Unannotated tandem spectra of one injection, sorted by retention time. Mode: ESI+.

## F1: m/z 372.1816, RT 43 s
**vs (70-100%)** 188.0694
**m (10-30%)** 146.0595,189.0740,205.0990
**w (0-10%)** 118.0855,129.1025,155.0905,157.0970,159.0939,166.0861,206.0989,210.0483,254.1618,267.1228

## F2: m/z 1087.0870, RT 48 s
**vs (70-100%)** 922.0107
**s (30-70%)** 166.0859,923.0128
**m (10-30%)** 188.0742
**w (0-10%)** 120.0812,167.0871,255.0867,302.2257,350.1973,637.1765,869.8486,922.1765,924.0162,944.6487

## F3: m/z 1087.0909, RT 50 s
**vs (70-100%)** 922.0078
**s (30-70%)** 923.0078
**m (10-30%)** 120.0782,166.0841
**w (0-10%)** 165.0999,167.0874,188.0677,205.0960,242.1828,488.1451,631.7988,739.6697,922.1594,923.1172

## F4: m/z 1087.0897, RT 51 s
**vs (70-100%)** 922.0099
**m (10-30%)** 166.0873,923.0167
**w (0-10%)** 152.0700,188.0682,226.0250,243.0591,348.1122,365.1028,367.2026,546.1838,551.0900,924.0157

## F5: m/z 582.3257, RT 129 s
**vs (70-100%)** 129.1015
**s (30-70%)** 582.3199
**m (10-30%)** 156.0755,166.0617,175.1251,188.0710,215.1361,305.1809,319.1696,342.1235,342.2669,377.1235,435.1151,582.3260

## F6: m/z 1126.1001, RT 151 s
**vs (70-100%)** 205.0961
**s (30-70%)** 188.0693
**m (10-30%)** 189.0754,922.0129
**w (0-10%)** 146.0547,151.9107,203.1051,206.0990,262.1067,279.1260,572.2188,735.3617,905.3225,922.9980

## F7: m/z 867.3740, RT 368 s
**vs (70-100%)** 453.1674
**m (10-30%)** 454.1705,455.1663
**w (0-10%)** 437.1917,438.2021

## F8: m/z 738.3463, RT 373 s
**vs (70-100%)** 437.1907
**s (30-70%)** 438.1931
**m (10-30%)** 532.9986
**w (0-10%)** 99.0767,149.0065,155.0308,180.0736,231.8633,245.1243,274.9765,437.2622,439.1965,441.2402,616.9070

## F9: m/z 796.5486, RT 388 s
**vs (70-100%)** 796.5460
**s (30-70%)** 102.0751,140.0999,203.1079,217.0515,273.1962,336.1345,339.2030,369.1480,467.1747,512.9832,552.1920,708.9938,710.4184

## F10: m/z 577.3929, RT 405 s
**vs (70-100%)** 577.3947
**w (0-10%)** 137.0787,176.0656,178.1291,269.0198,298.2888,300.1181,340.0531,359.2204,367.0467,427.8479,485.3429,487.0831,492.3665

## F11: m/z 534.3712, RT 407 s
**vs (70-100%)** 534.3641
**s (30-70%)** 124.1199,192.0411,204.0611,216.9784,250.1454,290.9019,290.9833,353.2622,400.9566,443.0381,444.7386,461.1825,511.5257

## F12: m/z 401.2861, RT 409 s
**vs (70-100%)** 401.2857
**m (10-30%)** 296.2946
**w (0-10%)** 74.0844,103.0556,114.9711,120.0914,167.0932,187.1008,197.1295,216.1358,223.9857,239.0315,340.2803,368.9801

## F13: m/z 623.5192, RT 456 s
**vs (70-100%)** 323.2544
**s (30-70%)** 325.2351
**m (10-30%)** 324.2574
**w (0-10%)** 166.1130,188.0701,263.1699,307.2299,319.2191,319.2325,321.2387,323.3220,326.2390,581.2993,620.4388

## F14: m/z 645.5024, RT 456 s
**vs (70-100%)** 345.2364
**s (30-70%)** 346.2417
**m (10-30%)** 76.0270,151.0080,206.9850,273.9986,277.9681,319.2302,342.1825,364.9435,394.2615,415.1716,642.2652,643.2732

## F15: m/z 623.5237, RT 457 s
**vs (70-100%)** 323.2541,325.2344
**s (30-70%)** 321.2361
**m (10-30%)** 126.8298,322.2240,324.0500,324.2526,326.2294,359.2653,389.2995,487.1880,506.2828,524.3190,622.0214

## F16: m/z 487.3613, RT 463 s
**vs (70-100%)** 487.3600
**m (10-30%)** 85.0303,85.8977,153.0448,163.0120,184.9804,247.9805,271.1300,305.1947,321.2542,359.1750,382.2209,397.1837,412.0018

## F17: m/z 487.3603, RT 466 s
**vs (70-100%)** 487.3600
**m (10-30%)** 139.1252,168.9743,188.9982,317.2018
**w (0-10%)** 127.0718,155.0137,186.9948,238.8564,242.2819,246.0218,246.0779,263.1216,288.0001

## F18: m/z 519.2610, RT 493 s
**vs (70-100%)** 519.2606
**m (10-30%)** 90.9747,134.0214,155.0607,166.0952,215.0181,235.1931,250.0952,289.1517,307.1046,323.0742,324.0432,460.7224
**w (0-10%)** 304.2615

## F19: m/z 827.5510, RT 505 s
**vs (70-100%)** 497.2776
**s (30-70%)** 498.2800
**m (10-30%)** 96.0452,353.2672,354.2679,441.2173,481.0906,499.2844
**w (0-10%)** 221.0202,268.7751,289.7872,353.3179,500.2712,825.3751

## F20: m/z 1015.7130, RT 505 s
**vs (70-100%)** 685.4303
**s (30-70%)** 686.4412
**m (10-30%)** 519.2662,687.4307
**w (0-10%)** 184.1243,286.0330,429.2755,444.2226,457.8206,555.5789,634.7401,684.2142,685.5289,688.4437

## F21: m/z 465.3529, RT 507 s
**vs (70-100%)** 465.3517
**m (10-30%)** 86.0986,101.0653,176.0627,195.0220,231.1524,237.1632,311.2956,328.3151,368.3445,451.4370
**w (0-10%)** 184.9420,198.9560,340.2139

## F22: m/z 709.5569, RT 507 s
**vs (70-100%)** 353.2657
**s (30-70%)** 379.2798,380.2841
**m (10-30%)** 125.0206,165.9463,292.2423,327.1311,329.2307,349.2789,353.3296,354.2645,381.2536,381.9565,520.2799

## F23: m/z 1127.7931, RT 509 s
**vs (70-100%)** 465.3547
**s (30-70%)** 466.3605
**m (10-30%)** 465.2475,467.3561
**w (0-10%)** 199.0347,236.7503,303.1354,399.8943,442.8177,466.4121,519.5461,585.0773,639.1754,1091.6100

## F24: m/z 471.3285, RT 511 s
**vs (70-100%)** 471.3326
**s (30-70%)** 251.0444
**m (10-30%)** 84.0834,142.9448,287.1740,289.0670,295.9825,307.1098,363.1729,368.3543,369.3556,370.3470,403.2166,468.4410

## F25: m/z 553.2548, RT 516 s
**vs (70-100%)** 553.2530
**m (10-30%)** 215.1608,415.4066,419.1847
**w (0-10%)** 117.0867,137.0811,225.1087,254.1007,285.1094,289.9668,323.1670,377.2704,436.2896,473.1621

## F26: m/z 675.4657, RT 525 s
**vs (70-100%)** 675.4655
**m (10-30%)** 347.3355,551.3147
**w (0-10%)** 111.1140,117.0889,135.1123,178.0708,307.7182,352.2133,376.9735,486.1801,663.4304,671.9367,673.4164

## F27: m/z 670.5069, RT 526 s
**vs (70-100%)** 283.2628
**s (30-70%)** 284.2706
**m (10-30%)** 89.0585,118.9722,164.9214,176.0604,207.9931,283.3200,285.8116,323.2923,401.2117,416.4042,535.0162,550.2043

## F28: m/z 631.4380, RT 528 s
**vs (70-100%)** 631.4389
**m (10-30%)** 465.3547
**w (0-10%)** 177.1090,231.0710,284.2643,284.9214,285.2714,326.7971,350.2123,359.1976,391.2004,398.2264,481.2957,628.0817

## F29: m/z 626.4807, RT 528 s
**vs (70-100%)** 283.2616
**m (10-30%)** 83.8885,117.0823,125.1007,133.0916,137.1299,140.0693,140.1140,242.2849,284.2642,313.2720,340.3462,368.3197,370.2832

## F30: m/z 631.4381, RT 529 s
**vs (70-100%)** 631.4386
**m (10-30%)** 210.1284,236.1756,283.2591,301.8665,434.9203
**w (0-10%)** 144.0688,184.8885,242.1086,247.1079,284.2646,309.9081,417.7028,563.5067

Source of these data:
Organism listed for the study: Homo sapiens
Acquired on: maXis
Preparation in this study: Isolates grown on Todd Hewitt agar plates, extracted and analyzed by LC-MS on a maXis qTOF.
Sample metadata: material: clinical isolate from cystic fibrosis patient; medium: Todd Hewitt agar
Data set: CF Strains Todd Hewitt Agar
